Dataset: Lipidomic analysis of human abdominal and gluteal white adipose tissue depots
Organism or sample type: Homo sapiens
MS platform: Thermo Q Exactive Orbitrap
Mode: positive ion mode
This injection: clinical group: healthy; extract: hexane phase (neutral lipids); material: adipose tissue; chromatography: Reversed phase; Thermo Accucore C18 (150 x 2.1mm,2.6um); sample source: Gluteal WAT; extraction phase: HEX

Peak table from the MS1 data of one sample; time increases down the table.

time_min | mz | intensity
32.52 | 421.8890 | 1.1e5
32.52 | 836.7347 | 1.1e5
32.52 | 371.3271 | 8.2e4
32.52 | 352.9843 | 7.9e4
32.56 | 488.8733 | 1.4e6
32.56 | 556.8609 | 1.2e6
32.56 | 447.9047 | 1.0e6
32.56 | 624.8483 | 1.0e6
32.56 | 692.8357 | 9.5e5
32.56 | 760.8231 | 7.8e5
32.56 | 379.9170 | 6.2e5
32.56 | 259.1328 | 5.7e5
32.56 | 299.1106 | 4.9e5
32.56 | 558.8578 | 3.9e5
32.56 | 332.3315 | 3.5e5
32.56 | 343.2956 | 2.9e5
32.56 | 311.9294 | 2.7e5
32.56 | 340.3578 | 2.7e5
32.56 | 350.9875 | 2.4e5
32.56 | 417.3460 | 2.4e5
32.56 | 918.8111 | 1.7e5
32.56 | 258.1364 | 1.5e5
32.56 | 479.2626 | 1.4e5
32.56 | 913.7873 | 1.0e5
32.56 | 793.7123 | 9.4e4
32.56 | 314.2775 | 9.2e4
32.56 | 303.1582 | 9.0e4
32.61 | 736.8583 | 1.2e6
32.61 | 872.8330 | 1.0e6
32.61 | 515.8925 | 8.2e5
32.61 | 940.8203 | 8.2e5
32.61 | 270.9780 | 7.7e5
32.61 | 583.8802 | 7.3e5
32.61 | 668.8712 | 7.2e5
32.61 | 423.1996 | 7.1e5
32.61 | 451.2310 | 7.0e5
32.61 | 828.8104 | 6.5e5
32.61 | 651.8674 | 5.8e5
32.61 | 719.8547 | 4.8e5
32.61 | 787.8420 | 4.6e5
